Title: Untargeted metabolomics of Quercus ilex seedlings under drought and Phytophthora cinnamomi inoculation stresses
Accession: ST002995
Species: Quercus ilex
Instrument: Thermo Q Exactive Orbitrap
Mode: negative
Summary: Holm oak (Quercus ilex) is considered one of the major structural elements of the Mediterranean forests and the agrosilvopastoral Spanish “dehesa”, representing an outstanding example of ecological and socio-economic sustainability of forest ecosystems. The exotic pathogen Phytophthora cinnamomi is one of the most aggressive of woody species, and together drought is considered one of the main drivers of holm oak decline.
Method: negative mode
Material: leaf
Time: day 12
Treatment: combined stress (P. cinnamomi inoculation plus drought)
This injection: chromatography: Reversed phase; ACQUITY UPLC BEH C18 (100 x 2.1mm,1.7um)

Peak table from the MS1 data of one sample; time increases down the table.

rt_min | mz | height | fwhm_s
3.71 | 437.1086 | 1.5e6 | 5
3.71 | 463.0883 | 1.1e6 | 5
3.71 | 531.0544 | 1.1e6 | 4
3.71 | 327.0508 | 9.7e5 | 5
3.71 | 591.1143 | 8.1e5 | 8
3.71 | 509.0931 | 7.2e5 | 5
3.71 | 389.1451 | 6.6e5 | 4
3.71 | 561.0652 | 5.8e5 | 5
3.71 | 435.1506 | 5.0e5 | 4
3.71 | 808.1017 | 4.7e5 | 4
3.72 | 686.0646 | 1.8e6 | 4
3.72 | 745.1400 | 1.3e6 | 6
3.72 | 483.0779 | 1.0e6 | 5
3.72 | 361.0774 | 7.4e5 | 3
3.72 | 281.0301 | 6.4e5 | 4
3.72 | 563.0267 | 5.1e5 | 2
3.74 | 203.0826 | 3.1e6 | 4
3.74 | 881.1932 | 3.0e6 | 7
3.74 | 620.0725 | 1.7e6 | 5
3.74 | 652.1327 | 1.2e6 | 4
3.74 | 271.0700 | 1.0e6 | 3
3.74 | 728.1562 | 1.0e6 | 21
3.74 | 611.0676 | 8.8e5 | 9
3.74 | 403.1241 | 6.8e5 | 7
3.74 | 247.1185 | 6.5e5 | 4
3.74 | 497.1300 | 5.4e5 | 7
3.74 | 343.1031 | 4.6e5 | 3
3.75 | 429.1036 | 4.1e6 | 3
3.75 | 181.0505 | 3.0e6 | 4
3.75 | 383.0981 | 2.4e6 | 3
3.75 | 173.0089 | 1.3e6 | 5
3.75 | 481.1380 | 9.3e5 | 4
3.75 | 481.0754 | 5.5e5 | 3
3.75 | 453.1035 | 5.3e5 | 4
3.76 | 890.6273 | 6.7e5 | 8
3.76 | 237.0802 | 6.1e5 | 4
3.76 | 663.6370 | 5.4e5 | 7
3.76 | 617.0485 | 5.3e5 | 7
3.76 | 405.0821 | 5.2e5 | 4
3.78 | 137.0242 | 4.0e6 | 2
3.78 | 645.1223 | 3.4e6 | 4
3.78 | 691.1279 | 3.1e6 | 5
3.78 | 575.1190 | 2.4e6 | 5
3.78 | 613.1116 | 2.4e6 | 5
3.78 | 695.0706 | 9.7e5 | 6
3.78 | 255.0509 | 8.1e5 | 3
3.78 | 753.1302 | 7.1e5 | 4
3.78 | 144.2861 | 5.1e5 | 4
3.79 | 576.1264 | 3.7e6 | 6
3.79 | 707.1612 | 1.7e6 | 5
3.79 | 158.0821 | 8.7e5 | 3
3.79 | 588.0635 | 5.1e5 | 8
3.79 | 621.1251 | 5.0e5 | 5
3.81 | 451.1243 | 2.0e6 | 4
3.81 | 528.0358 | 2.0e6 | 4
3.81 | 417.1036 | 1.9e6 | 4
3.81 | 112.9815 | 1.9e6 | 25
3.81 | 395.1919 | 1.3e6 | 4
3.81 | 299.0770 | 1.2e6 | 3
3.81 | 663.1358 | 7.1e5 | 7
3.81 | 892.1409 | 4.4e5 | 4
3.82 | 751.1515 | 1.6e6 | 5
3.82 | 383.0383 | 1.5e6 | 3
3.82 | 963.1751 | 1.2e6 | 4
3.82 | 96.1345 | 5.2e5 | 6
3.82 | 96.1364 | 5.1e5 | 6
3.82 | 982.0527 | 4.6e5 | 3
3.82 | 887.1804 | 4.5e5 | 6
3.83 | 624.0754 | 2.0e6 | 3
3.83 | 739.1877 | 1.4e6 | 5
3.83 | 475.0336 | 1.3e6 | 5
3.83 | 587.0574 | 9.0e5 | 3
3.83 | 677.1506 | 7.3e5 | 6
3.83 | 672.1043 | 7.1e5 | 3
3.83 | 359.0981 | 4.8e5 | 3
3.83 | 512.0595 | 4.6e5 | 4
3.85 | 604.0726 | 1.9e6 | 5
3.85 | 584.1246 | 1.5e6 | 10
3.85 | 230.1031 | 1.4e6 | 4
3.85 | 183.0661 | 1.4e6 | 3
3.85 | 371.0981 | 8.1e5 | 4
3.85 | 407.0982 | 6.0e5 | 3
3.85 | 604.5749 | 5.5e5 | 4
3.86 | 164.9568 | 1.8e6 | 10
3.86 | 313.0928 | 8.7e5 | 3
3.86 | 183.0297 | 6.1e5 | 4
3.86 | 769.1467 | 5.3e5 | 5
3.86 | 652.1327 | 4.4e5 | 3
3.88 | 721.1401 | 2.2e6 | 3
3.88 | 112.9820 | 1.6e6 | 13
3.88 | 313.0564 | 9.6e5 | 4
3.88 | 383.1192 | 7.0e5 | 2
3.88 | 433.1350 | 4.7e5 | 4
3.88 | 783.5699 | 4.6e5 | 13
3.89 | 633.0731 | 3.5e6 | 4
3.89 | 401.1087 | 2.1e6 | 3
3.89 | 483.0779 | 1.4e6 | 4
3.89 | 316.0327 | 1.4e6 | 4
3.89 | 451.2184 | 9.0e5 | 8
3.89 | 864.1900 | 8.4e5 | 9
